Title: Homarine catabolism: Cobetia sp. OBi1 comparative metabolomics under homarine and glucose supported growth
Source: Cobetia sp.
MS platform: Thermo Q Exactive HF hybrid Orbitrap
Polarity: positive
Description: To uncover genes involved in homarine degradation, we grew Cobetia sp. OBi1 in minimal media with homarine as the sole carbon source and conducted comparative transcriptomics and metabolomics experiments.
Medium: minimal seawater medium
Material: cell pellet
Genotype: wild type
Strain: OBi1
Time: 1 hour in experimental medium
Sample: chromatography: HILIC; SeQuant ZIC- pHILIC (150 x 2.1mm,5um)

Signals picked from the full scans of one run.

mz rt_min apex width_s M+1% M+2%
61.068 11.29 1.0e4 4 - -
233.113 11.30 9.1e4 12 14 -
71.061 11.30 8.6e4 5 - -
260.027 11.30 8.4e4 12 - -
429.016 11.30 2.7e4 14 - -
361.059 11.30 2.5e4 6 - -
186.017 11.30 2.5e4 4 - -
91.055 11.30 2.3e4 8 - -
89.035 11.30 1.8e4 8 - -
118.123 11.30 1.7e4 9 - -
317.096 11.32 7.0e4 23 - -
453.101 11.32 7.0e4 10 - -
182.165 11.32 2.4e4 10 - -
173.021 11.32 2.3e4 4 - -
125.082 11.32 2.3e4 8 - -
251.992 11.32 1.3e4 7 - -
254.019 11.33 5.6e4 11 - -
148.192 11.33 4.9e4 5 - -
97.051 11.33 1.6e4 10 - -
89.080 11.35 4.9e4 25 - -
272.143 11.35 2.4e4 10 - -
363.116 11.35 2.1e4 8 - -
532.139 11.35 1.8e4 8 - -
91.042 11.35 1.7e4 8 - -
61.061 11.35 1.7e4 11 - -
98.985 11.36 5.3e4 14 - -
190.050 11.36 3.3e4 13 - -
107.061 11.38 9.5e4 17 - -
398.041 11.38 8.7e4 22 - -
85.042 11.38 8.5e4 5 - -
148.193 11.38 7.4e4 12 - -
359.148 11.38 6.6e4 17 - -
296.117 11.38 5.1e4 20 - -
142.086 11.38 2.9e4 15 - -
88.113 11.39 8.2e4 48 - -
151.068 11.39 6.7e4 13 - -
105.045 11.39 4.6e4 14 - -
88.051 11.39 4.6e4 165 - -
594.400 11.39 4.5e4 15 - -
413.987 11.39 4.3e4 18 - -
227.060 11.39 4.0e4 5 - -
143.101 11.39 3.7e4 20 - -
91.051 11.39 2.0e4 15 - -
339.345 11.39 1.8e4 13 - -
662.747 11.41 3.0e4 5 - -
304.015 11.42 7.6e4 10 - -
112.040 11.42 4.8e4 17 - -
101.108 11.42 2.5e4 30 - -
220.101 11.44 7.7e4 18 - -
252.083 11.44 7.0e4 12 - -
103.956 11.44 4.8e4 54 - -
351.033 11.44 3.6e4 8 - -
129.665 11.44 3.3e4 16 - -
103.052 11.44 3.0e4 18 - -
190.107 11.45 9.1e4 43 - -
299.056 11.45 5.1e4 19 - -
736.274 11.45 5.0e4 11 - -
201.087 11.45 3.3e4 10 - -
135.076 11.45 3.0e4 18 - -
459.077 11.45 2.8e4 22 - -
85.042 11.47 9.0e4 8 - -
150.113 11.47 3.8e4 50 - -
126.055 11.47 3.6e4 24 - -
306.130 11.47 3.0e4 11 - -
91.042 11.47 2.7e4 12 - -
125.108 11.47 2.3e4 15 - -
128.071 11.48 8.1e4 12 - -
84.058 11.48 7.0e4 24 - -
464.136 11.48 3.9e4 19 - -
132.077 11.48 3.3e4 12 - -
251.009 11.50 3.2e4 10 - -
325.997 11.50 2.7e4 19 - -
501.214 11.51 8.2e4 12 - -
144.077 11.51 6.8e4 22 - -
134.094 11.51 4.1e4 48 - -
455.123 11.51 3.5e4 14 - -
225.207 11.51 3.4e4 102 - -
389.203 11.51 3.0e4 9 - -
68.050 11.53 3.8e4 12 - -
133.059 11.53 3.4e4 10 - -
190.050 11.53 3.1e4 19 - -
249.108 11.55 3.6e4 9 - -
392.116 11.55 3.0e4 11 - -
270.148 11.55 2.4e4 6 - -
337.153 11.55 2.3e4 13 - -
252.144 11.55 1.8e4 17 - -
300.049 11.56 5.2e4 14 - -
158.165 11.56 3.2e4 15 - -
545.094 11.56 2.6e4 6 - -
573.255 11.56 2.0e4 6 - -
343.296 11.56 1.9e4 14 - -
371.187 11.58 7.8e4 12 - -
379.150 11.58 4.9e4 9 - -
546.181 11.58 4.3e4 11 - -
339.065 11.58 3.8e4 25 - -
92.071 11.58 3.1e4 140 - -
106.053 11.58 2.8e4 68 - -
731.302 11.58 2.7e4 7 - -
237.911 11.58 2.5e4 8 - -
257.054 11.58 1.8e4 8 - -
339.078 11.59 5.6e4 15 - -
101.060 11.59 2.9e4 8 - -
429.016 11.59 2.7e4 78 - -
149.103 11.59 2.2e4 34 - -
166.130 11.59 1.8e4 28 - -
141.047 11.59 1.3e4 10 - -
166.139 11.61 5.9e4 47 - -
588.233 11.61 3.0e4 8 - -
121.095 11.61 2.8e4 31 - -
336.009 11.61 2.0e4 6 - -
511.121 11.61 1.6e4 7 - -
431.014 11.61 1.4e4 13 - -
278.135 11.62 4.8e4 8 - -
384.207 11.62 3.1e4 8 - -
374.195 11.62 1.6e4 5 - -
141.113 11.62 1.4e4 8 - -
181.997 11.62 1.3e4 37 - -
247.166 11.62 1.1e4 4 - -
93.045 11.64 2.6e4 30 - -
230.248 11.64 2.2e4 32 - -
157.170 11.64 1.8e4 16 - -
82.053 11.64 1.5e4 22 - -
411.099 11.64 1.4e4 7 - -
281.135 11.64 1.2e4 6 - -
492.324 11.64 1.1e4 9 - -
258.038 11.65 6.6e4 10 - -
161.092 11.65 4.6e4 13 - -
234.941 11.65 1.6e4 13 - -
156.964 11.65 1.5e4 12 - -
227.058 11.65 1.4e4 12 - -
178.123 11.65 1.2e4 13 - -
205.119 11.65 1.2e4 11 - -
596.221 11.67 3.4e4 10 - -
157.061 11.67 2.7e4 19 - -
325.062 11.67 2.3e4 12 - -
384.115 11.67 2.3e4 9 - -
461.138 11.67 2.1e4 6 - -
325.050 11.67 1.8e4 15 - -
420.023 11.67 1.6e4 8 - -
167.139 11.67 1.1e4 19 - -
236.074 11.67 8.9e3 10 - -
488.202 11.69 4.9e4 8 - -
532.165 11.69 2.2e4 7 - -
264.046 11.69 2.0e4 11 - -
190.957 11.69 8.4e3 13 - -
149.112 11.71 6.4e4 54 - -
98.061 11.71 3.3e4 33 - -
133.097 11.71 2.2e4 17 - -
303.068 11.71 2.2e4 11 - -
181.015 11.71 1.8e4 16 - -
66.035 11.71 1.5e4 22 - -
135.042 11.71 1.0e4 7 - -
170.100 11.71 1.0e4 11 - -
74.024 11.72 8.9e4 12 - -
207.018 11.72 4.0e4 51 - -
384.026 11.72 1.7e4 8 - -
289.052 11.72 1.4e4 7 - -
285.049 11.72 1.3e4 8 - -
397.084 11.72 1.3e4 12 - -
252.073 11.72 1.3e4 7 - -
212.022 11.74 5.2e4 11 - -
347.044 11.74 2.4e4 12 - -
199.991 11.74 2.2e4 13 - -
193.983 11.74 2.2e4 15 - -
157.080 11.74 2.0e4 8 - -
238.067 11.74 1.6e4 10 - -
230.991 11.74 1.4e4 13 - -
138.066 11.74 1.3e4 7 - -
197.041 11.74 1.3e4 9 - -
311.034 11.74 1.2e4 9 - -
144.081 11.74 1.2e4 5 - -
286.249 11.74 1.0e4 5 - -
272.018 11.74 9.6e3 10 - -
228.028 11.74 9.3e3 6 - -
183.010 11.74 8.5e3 30 - -
115.087 11.75 5.6e4 18 - -
177.100 11.75 4.0e4 10 - -
220.067 11.75 3.9e4 13 - -
116.035 11.75 3.2e4 9 - -
156.027 11.75 2.5e4 9 - -
333.028 11.75 2.0e4 8 - -
200.968 11.75 1.2e4 27 - -
158.093 11.75 1.1e4 13 - -
216.057 11.75 9.7e3 7 - -
298.008 11.75 9.4e3 6 - -
199.083 11.75 8.4e3 11 - -
140.037 11.75 8.2e3 12 - -
321.093 11.77 1.5e4 7 - -
141.983 11.77 1.2e4 48 - -
219.023 11.77 1.2e4 9 - -
240.143 11.77 9.4e3 7 - -
234.156 11.77 8.8e3 6 - -
280.096 11.77 8.8e3 7 - -
456.883 11.77 8.3e3 8 - -
335.109 11.77 8.0e3 5 - -
352.180 11.79 9.4e3 5 - -
120.090 11.79 9.1e3 12 - -
142.050 11.81 6.1e4 10 - -
226.011 11.81 5.4e4 10 - -
232.019 11.81 4.4e4 10 - -
